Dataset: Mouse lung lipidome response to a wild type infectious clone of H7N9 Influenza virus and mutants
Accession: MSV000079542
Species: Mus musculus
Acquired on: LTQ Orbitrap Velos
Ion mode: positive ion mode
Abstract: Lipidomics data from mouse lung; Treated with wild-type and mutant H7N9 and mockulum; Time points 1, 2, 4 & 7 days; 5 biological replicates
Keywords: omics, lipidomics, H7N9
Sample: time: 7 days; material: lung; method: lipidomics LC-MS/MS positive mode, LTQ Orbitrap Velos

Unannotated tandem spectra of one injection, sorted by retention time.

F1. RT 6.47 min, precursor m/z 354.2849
337.2511 | 368;
336.3401 | 135;
309.2947 | 88;
175.0445 | 621;
103.0596 | 1000

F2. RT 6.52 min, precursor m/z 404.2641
387.3301 | 202;
386.2616 | 411;
360.3697 | 52;
359.2430 | 534;
344.2928 | 82;
341.1879 | 1000;
330.2144 | 42;
325.2097 | 81;
323.3209 | 144;
301.1938 | 44;
274.0740 | 43;
205.1382 | 45;
155.0689 | 53;
141.0582 | 42;
127.1216 | 45;
99.0960 | 41

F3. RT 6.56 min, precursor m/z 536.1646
415.0363 | 481;
359.0279 | 151;
344.9759 | 266;
341.0177 | 119;
326.9654 | 75;
299.0616 | 1000;
281.0509 | 889;
239.0944 | 66;
225.0424 | 41;
223.0631 | 110;
221.0839 | 127;
167.0552 | 126;
149.0447 | 605;
147.0656 | 70

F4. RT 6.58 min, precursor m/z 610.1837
425.3253 | 52;
418.9953 | 57;
415.0364 | 99;
400.9843 | 127;
355.0694 | 1000;
344.9760 | 57;
299.0614 | 174;
285.0095 | 241;
281.0509 | 146;
266.9988 | 48;
239.0944 | 110;
221.0839 | 251;
149.0447 | 169

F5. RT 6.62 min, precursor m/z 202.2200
185.0447 | 1000;
184.1347 | 280;
179.9982 | 47;
167.0443 | 121;
161.9282 | 604;
161.0167 | 491;
160.0253 | 161;
156.0228 | 95;
142.1364 | 703;
129.1580 | 57;
125.1186 | 62;
115.1218 | 79

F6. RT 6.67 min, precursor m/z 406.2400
389.2261 | 379;
388.1983 | 1000;
374.2572 | 58;
371.3695 | 71;
365.0272 | 131;
362.2584 | 99;
361.2230 | 726;
350.2122 | 174;
349.2059 | 157;
348.4202 | 89;
346.1910 | 242;
343.2468 | 904;
332.2336 | 172;
326.0697 | 112;
325.1914 | 233;
318.2278 | 73;
300.3570 | 57;
291.3003 | 91;
285.2609 | 164;
283.2786 | 64;
276.2300 | 585;
273.1895 | 84;
267.1711 | 88;
242.9547 | 104;
201.0302 | 113;
197.1211 | 91;
181.1802 | 68;
167.1933 | 96;
158.9585 | 113;
157.0275 | 161;
127.1158 | 81;
125.0828 | 109;
123.1070 | 55;
113.0957 | 106;
99.0910 | 110;
97.0227 | 130

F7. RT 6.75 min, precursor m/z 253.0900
235.2329 | 1000;
225.2600 | 43;
217.2203 | 272;
211.9598 | 58;
211.1082 | 267;
207.2364 | 136;
197.1842 | 134;
195.1450 | 236;
193.1629 | 154;
179.2226 | 48;
177.0751 | 94;
175.1011 | 53;
168.9690 | 44;
151.1332 | 63;
135.0966 | 50;
133.0736 | 45;
109.1218 | 69

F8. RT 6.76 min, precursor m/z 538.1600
417.0346 | 822;
416.0333 | 72;
415.0338 | 98;
361.0259 | 213;
359.0246 | 54;
346.9734 | 292;
345.9791 | 98;
344.9742 | 110;
343.0144 | 175;
342.0147 | 47;
341.0159 | 40;
328.9615 | 88;
301.0588 | 1000;
300.0616 | 380;
299.0616 | 869;
283.0482 | 865;
282.0518 | 352;
281.0510 | 681;
239.0960 | 51;
223.0671 | 115;
221.0849 | 101;
167.0553 | 182;
151.0414 | 290;
150.0439 | 137;
149.0448 | 888;
147.0657 | 78;
97.0646 | 43

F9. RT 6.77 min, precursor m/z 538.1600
521.1423 | 1000;
520.2720 | 52;
505.1052 | 328;
283.0201 | 121;
281.9744 | 52;
281.0169 | 94

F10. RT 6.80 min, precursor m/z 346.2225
329.2386 | 206;
328.1883 | 208;
301.1673 | 1000;
286.1243 | 56;
283.1100 | 207;
272.2589 | 82;
216.2302 | 55;
155.1895 | 63;
113.0389 | 603

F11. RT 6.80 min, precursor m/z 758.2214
662.2993 | 57;
646.2997 | 66;
593.8477 | 66;
474.9933 | 86;
429.0829 | 111;
415.0364 | 584;
405.0679 | 61;
379.3921 | 51;
377.3927 | 51;
359.0283 | 812;
355.0698 | 446;
344.9769 | 192;
341.0177 | 502;
299.0614 | 1000;
285.0100 | 135;
281.0511 | 895;
269.0597 | 59;
239.0947 | 223;
228.9671 | 54;
225.0429 | 307;
221.0838 | 395;
206.2085 | 60;
187.9060 | 50;
184.0727 | 270;
167.0547 | 120;
156.0266 | 51;
149.0447 | 628;
147.0659 | 69

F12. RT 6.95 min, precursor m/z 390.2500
373.2118 | 268;
372.2160 | 1000;
346.0025 | 85;
345.1010 | 459;
344.0812 | 78;
333.1009 | 40;
327.2278 | 248;
316.1261 | 52;
309.0330 | 84;
267.2239 | 63;
260.1536 | 132;
156.9850 | 70;
141.0838 | 40

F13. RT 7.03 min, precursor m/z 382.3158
365.4426 | 116;
364.2901 | 216;
337.1841 | 231;
319.3719 | 60;
175.0972 | 592;
103.0832 | 1000

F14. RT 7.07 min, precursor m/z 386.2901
369.2026 | 150;
368.3588 | 276;
343.8966 | 60;
341.8895 | 72;
341.1979 | 1000;
328.1364 | 46;
327.2215 | 366;
323.2619 | 403;
309.2652 | 123;
305.2445 | 148;
287.0970 | 42;
281.3167 | 74;
267.0806 | 66;
265.1251 | 69;
263.2313 | 56;
207.1492 | 148;
189.2179 | 102;
183.1697 | 708;
165.1351 | 344;
147.1523 | 41;
145.0618 | 281;
144.0965 | 49;
123.0550 | 84;
95.0941 | 111;
85.1138 | 155

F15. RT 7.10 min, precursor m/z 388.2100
371.2868 | 275;
370.2632 | 110;
352.4364 | 49;
343.1298 | 1000;
325.1682 | 387;
307.2796 | 53;
227.1819 | 63;
163.0863 | 294

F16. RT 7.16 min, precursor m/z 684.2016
475.0032 | 40;
429.0884 | 315;
418.9963 | 51;
400.9837 | 115;
359.0283 | 1000;
355.0693 | 655;
341.0175 | 706;
299.0616 | 138;
285.0096 | 232;
281.0514 | 119;
239.0947 | 160;
225.0426 | 304;
223.0617 | 74;
221.0838 | 410;
167.0554 | 45;
149.0447 | 314

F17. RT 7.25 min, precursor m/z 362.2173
346.1652 | 57;
345.2158 | 217;
327.3289 | 63;
318.2187 | 72;
317.2605 | 57;
305.0995 | 44;
300.2768 | 42;
289.3391 | 62;
281.1737 | 41;
265.1534 | 255;
247.0583 | 1000;
233.2601 | 54;
149.0042 | 220

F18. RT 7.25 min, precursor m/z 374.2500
348.3292 | 555;
346.2306 | 737;
320.2357 | 595;
317.1480 | 631;
310.7318 | 564;
279.2745 | 545;
264.1842 | 636;
263.7704 | 538;
257.8264 | 523;
243.9004 | 568;
209.1163 | 560;
152.9928 | 651;
145.0493 | 1000

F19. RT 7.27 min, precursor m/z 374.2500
357.8043 | 47;
357.0968 | 543;
356.2335 | 355;
342.1482 | 48;
333.1469 | 65;
329.7328 | 72;
329.0639 | 1000;
316.2262 | 47;
315.1324 | 74;
311.2573 | 612;
310.0178 | 42;
300.2161 | 49;
297.2039 | 98;
295.2731 | 101;
293.1003 | 67;
269.2225 | 64;
247.0940 | 50;
245.0954 | 52;
215.2095 | 74;
193.0961 | 51

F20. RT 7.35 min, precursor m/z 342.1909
325.2419 | 95;
324.1639 | 221;
300.9733 | 62;
300.1486 | 46;
299.1736 | 42;
297.2430 | 1000;
283.9546 | 116;
283.0952 | 336;
282.0896 | 138;
279.1860 | 70;
85.0826 | 44

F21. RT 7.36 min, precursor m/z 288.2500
288.2529 | 489;
227.2004 | 319;
178.0708 | 136;
177.0674 | 40;
106.0863 | 1000

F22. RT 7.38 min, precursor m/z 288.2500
271.1940 | 180;
270.1934 | 150;
252.9702 | 56;
243.1855 | 64;
227.9170 | 58;
227.2850 | 236;
106.0898 | 1000

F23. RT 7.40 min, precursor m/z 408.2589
391.1509 | 212;
390.2841 | 778;
373.2120 | 100;
366.2047 | 51;
363.2219 | 1000;
353.0617 | 126;
349.3479 | 107;
348.3699 | 81;
345.1707 | 476;
334.3068 | 166;
327.1786 | 115;
320.3806 | 62;
309.2655 | 73;
295.2382 | 78;
290.0929 | 72;
279.2509 | 67;
278.2076 | 250;
257.2727 | 82;
251.1648 | 74;
215.2054 | 118;
198.9768 | 71;
197.1323 | 68;
181.1594 | 72;
177.1483 | 59;
173.1449 | 79;
171.1341 | 56;
157.0649 | 78;
155.1112 | 55;
153.0784 | 63;
141.1359 | 81;
123.0927 | 119;
115.1350 | 62;
113.1315 | 81;
111.1029 | 94;
99.1079 | 136;
97.1344 | 222

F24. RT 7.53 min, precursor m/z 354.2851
337.2135 | 370;
336.2462 | 107;
309.2536 | 89;
175.0225 | 718;
103.0070 | 1000

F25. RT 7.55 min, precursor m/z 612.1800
420.9936 | 97;
417.0359 | 115;
402.9816 | 148;
357.0672 | 1000;
356.0701 | 413;
355.0695 | 615;
346.9721 | 65;
301.0591 | 172;
300.0628 | 88;
299.0611 | 152;
287.0064 | 184;
286.0089 | 133;
285.0096 | 257;
283.0480 | 111;
281.0509 | 122;
266.9975 | 44;
241.0896 | 41;
239.0947 | 122;
223.0809 | 128;
222.0835 | 96;
221.0843 | 313;
167.0551 | 47;
149.0447 | 186

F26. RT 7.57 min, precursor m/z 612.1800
595.2247 | 71;
594.3319 | 101;
579.2515 | 83;
567.2858 | 41;
556.2612 | 78;
491.1349 | 41;
357.0644 | 1000;
356.0995 | 315;
355.0331 | 481;
283.1158 | 63;
281.0818 | 52;
221.0596 | 45

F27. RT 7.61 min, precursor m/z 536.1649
415.0365 | 520;
359.0283 | 166;
344.9759 | 249;
341.0176 | 110;
326.9651 | 74;
299.0615 | 1000;
281.0510 | 909;
239.0948 | 64;
223.0632 | 111;
221.0840 | 136;
167.0553 | 104;
149.0447 | 624;
147.0653 | 56

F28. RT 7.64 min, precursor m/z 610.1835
425.3254 | 41;
418.9959 | 57;
415.0364 | 90;
400.9838 | 121;
355.0693 | 1000;
344.9758 | 48;
299.0614 | 184;
285.0092 | 282;
281.0508 | 140;
266.9989 | 47;
239.0944 | 128;
221.0839 | 260;
149.0446 | 150

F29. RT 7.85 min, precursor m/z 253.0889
235.1985 | 1000;
217.1811 | 155;
211.0164 | 368;
207.1397 | 42;
195.0994 | 260;
193.1531 | 170;
181.1910 | 58;
177.0354 | 98;
165.1887 | 45

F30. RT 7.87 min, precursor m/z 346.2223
329.2265 | 499;
328.0993 | 509;
311.2826 | 70;
302.0210 | 106;
301.1516 | 1000;
300.3083 | 151;
287.0395 | 93;
286.1863 | 60;
285.1395 | 79;
283.1581 | 431;
272.3129 | 41;
255.1057 | 40;
243.2343 | 53;
241.1862 | 69;
239.2287 | 42;
230.2285 | 47;
223.2344 | 41;
216.1374 | 90;
195.1721 | 50;
189.0160 | 129;
160.1358 | 40;
151.1235 | 80;
113.0873 | 139;
99.0572 | 96
